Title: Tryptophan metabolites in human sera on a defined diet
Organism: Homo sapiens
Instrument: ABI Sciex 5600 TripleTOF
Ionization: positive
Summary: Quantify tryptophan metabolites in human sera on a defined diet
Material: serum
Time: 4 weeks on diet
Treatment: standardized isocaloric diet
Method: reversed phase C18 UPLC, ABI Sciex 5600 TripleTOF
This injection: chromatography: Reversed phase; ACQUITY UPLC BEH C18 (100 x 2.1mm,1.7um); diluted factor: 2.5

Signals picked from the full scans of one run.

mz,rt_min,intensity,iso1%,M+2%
96.052,2.15,9.2e1,-,-
158.169,2.15,6.7e1,-,-
117.945,2.19,5.4e2,-,-
89.946,2.19,4.9e2,-,-
335.161,2.19,3.9e2,-,-
192.052,2.19,3.5e2,-,-
98.969,2.19,3.4e2,-,-
205.109,2.19,3.4e2,-,-
149.037,2.19,3.4e2,-,-
115.972,2.19,3.3e2,-,-
189.026,2.19,3.2e2,-,-
206.043,2.19,2.8e2,-,-
98.992,2.19,2.8e2,-,-
215.039,2.19,2.7e2,-,-
124.976,2.19,2.5e2,-,-
219.197,2.19,2.4e2,-,-
126.066,2.19,2.2e2,-,-
99.977,2.19,2.2e2,-,-
203.073,2.19,2.1e2,-,-
391.327,2.19,2.1e2,-,-
100.964,2.19,2.0e2,-,-
190.010,2.19,1.9e2,-,-
157.981,2.19,1.8e2,-,-
355.109,2.19,1.8e2,-,-
255.256,2.19,1.7e2,-,-
114.101,2.19,1.7e2,-,-
175.993,2.19,1.6e2,-,-
271.293,2.19,1.5e2,-,-
279.123,2.19,1.5e2,-,-
195.140,2.19,1.5e2,-,-
147.129,2.19,1.4e2,-,-
235.194,2.19,1.3e2,-,-
110.969,2.19,1.2e2,-,-
110.016,2.19,1.1e2,-,-
223.087,2.19,1.0e2,-,-
85.034,2.19,9.7e1,-,-
169.212,2.19,8.8e1,-,-
111.090,2.19,8.7e1,-,-
85.107,2.19,8.3e1,-,-
160.111,2.19,8.1e1,-,-
142.099,2.19,7.6e1,-,-
89.066,2.19,7.4e1,-,-
128.043,2.19,7.2e1,-,-
163.126,2.19,6.7e1,-,-
293.887,2.19,6.4e1,-,-
109.037,2.19,6.3e1,-,-
108.053,2.19,6.2e1,-,-
155.017,2.23,3.1e2,-,-
145.967,2.23,1.0e2,-,-
130.097,2.23,9.9e1,-,-
125.107,2.23,5.8e1,-,-
137.144,2.23,5.7e1,-,-
77.044,2.26,2.3e2,-,-
79.059,2.26,1.9e2,-,-
182.099,2.26,1.4e2,-,-
118.074,2.26,7.3e1,-,-
147.058,2.26,7.1e1,-,-
107.058,2.30,6.1e2,-,-
165.585,2.30,2.7e2,-,-
148.089,2.30,2.3e2,-,-
93.077,2.30,1.6e2,-,-
123.128,2.30,9.5e1,-,-
105.078,2.30,9.1e1,-,-
183.131,2.38,3.6e2,-,-
112.047,2.38,4.7e1,-,-
188.111,2.38,3.6e1,-,-
101.068,2.42,2.3e2,-,-
211.080,2.42,1.2e2,-,-
126.980,2.42,1.1e2,-,-
83.055,2.42,1.0e2,-,-
184.115,2.42,7.8e1,-,-
153.069,2.49,1.2e2,-,-
111.089,2.49,8.1e1,-,-
103.965,2.49,5.0e1,-,-
160.148,2.49,4.3e1,-,-
81.039,2.49,3.5e1,-,-
141.082,2.53,1.4e2,-,-
152.082,2.53,1.2e2,-,-
250.064,2.53,1.2e2,-,-
171.011,2.53,1.2e2,-,-
121.075,2.53,1.2e2,-,-
113.116,2.53,1.1e2,-,-
170.098,2.53,1.0e2,-,-
70.069,2.53,8.4e1,-,-
94.072,2.53,8.4e1,-,-
217.882,2.53,6.3e1,-,-
141.107,2.53,5.7e1,-,-
97.036,2.53,4.7e1,-,-
102.961,2.53,2.9e1,-,-
143.971,2.57,3.0e2,-,-
127.050,2.57,2.4e2,-,-
149.105,2.57,1.9e2,-,-
100.964,2.57,1.6e2,-,-
86.066,2.57,1.3e2,-,-
96.053,2.57,1.2e2,-,-
128.079,2.57,1.2e2,-,-
202.972,2.57,1.1e2,-,-
168.081,2.57,1.1e2,-,-
107.959,2.57,1.0e2,-,-
98.068,2.57,8.3e1,-,-
158.133,2.57,7.9e1,-,-
81.023,2.57,7.4e1,-,-
100.940,2.57,7.2e1,-,-
104.079,2.57,6.3e1,-,-
241.909,2.57,6.0e1,-,-
107.094,2.57,5.3e1,-,-
60.084,2.57,3.6e1,-,-
352.351,2.61,8.5e2,-,-
186.076,2.61,8.2e2,-,-
117.945,2.61,7.5e2,-,-
195.932,2.61,5.3e2,17,-
141.971,2.61,4.7e2,-,-
225.281,2.61,4.7e2,-,-
129.080,2.61,4.6e2,-,-
99.976,2.61,3.6e2,-,-
185.099,2.61,3.6e2,-,-
186.974,2.61,3.0e2,-,-
243.109,2.61,2.9e2,-,-
208.965,2.61,2.9e2,-,-
190.952,2.61,2.4e2,-,-
275.918,2.61,2.0e2,-,-
313.179,2.61,2.0e2,-,-
230.126,2.61,2.0e2,-,-
110.069,2.61,1.9e2,-,-
201.977,2.61,1.7e2,-,-
239.112,2.61,1.7e2,-,-
193.140,2.61,1.6e2,-,-
293.886,2.61,1.6e2,-,-
144.079,2.61,1.6e2,-,-
234.006,2.61,1.5e2,-,-
155.193,2.61,1.5e2,-,-
175.994,2.61,1.4e2,-,-
133.940,2.61,1.4e2,-,-
225.983,2.61,1.4e2,-,-
154.981,2.61,1.3e2,-,-
135.957,2.61,1.3e2,-,-
101.972,2.61,1.2e2,-,-
139.014,2.61,1.2e2,-,-
239.262,2.61,1.2e2,-,-
115.951,2.61,1.2e2,-,-
172.149,2.61,1.2e2,-,-
113.142,2.61,1.2e2,-,-
140.087,2.61,1.2e2,-,-
172.995,2.61,1.1e2,-,-
101.948,2.61,1.1e2,-,-
235.193,2.61,1.1e2,-,-
234.116,2.61,1.1e2,-,-
137.145,2.61,1.1e2,-,-
115.096,2.61,1.1e2,-,-
86.103,2.61,1.1e2,-,-
213.946,2.61,1.1e2,-,-
154.101,2.61,1.0e2,-,-
156.086,2.61,9.9e1,-,-
358.242,2.61,9.5e1,-,-
108.089,2.61,9.0e1,-,-
190.127,2.61,8.9e1,-,-
151.127,2.61,8.4e1,-,-
270.311,2.61,8.3e1,-,-
156.116,2.61,8.1e1,-,-
215.996,2.61,7.9e1,-,-
109.037,2.61,7.1e1,-,-
138.068,2.61,7.0e1,-,-
104.016,2.61,5.9e1,-,-
111.971,2.61,5.7e1,-,-
136.942,2.61,4.2e1,-,-
87.951,2.65,6.9e1,-,-
109.075,2.65,6.0e1,-,-
143.124,2.65,5.8e1,-,-
84.086,2.65,3.4e1,-,-
171.078,2.69,3.5e2,-,-
91.061,2.69,3.3e2,-,-
119.097,2.69,2.7e2,-,-
383.335,2.69,2.1e2,-,-
369.393,2.69,1.2e2,-,-
181.113,2.69,7.4e1,-,-
180.083,2.69,6.9e1,-,-
124.050,2.69,5.1e1,-,-
185.943,2.69,5.1e1,-,-
146.041,2.69,4.8e1,-,-
182.978,2.69,4.7e1,-,-
169.113,2.72,3.7e2,-,-
122.068,2.72,2.8e2,-,-
59.052,2.72,2.5e2,-,-
218.008,2.72,2.5e2,-,-
167.086,2.72,1.9e2,-,-
139.088,2.72,1.6e2,-,-
201.097,2.72,8.3e1,-,-
173.096,2.76,2.4e2,-,-
72.942,2.76,1.6e2,-,-
131.129,2.76,8.0e1,-,-
143.095,2.76,7.8e1,-,-
163.957,2.76,3.6e1,-,-
157.098,2.80,6.9e2,-,-
123.065,2.80,2.1e2,-,-
384.345,2.80,1.5e2,-,-
179.124,2.80,5.8e1,-,-
215.994,2.80,5.3e1,-,-
143.049,2.84,6.3e2,-,-
127.083,2.84,3.8e2,-,-
371.142,2.84,3.6e2,-,-
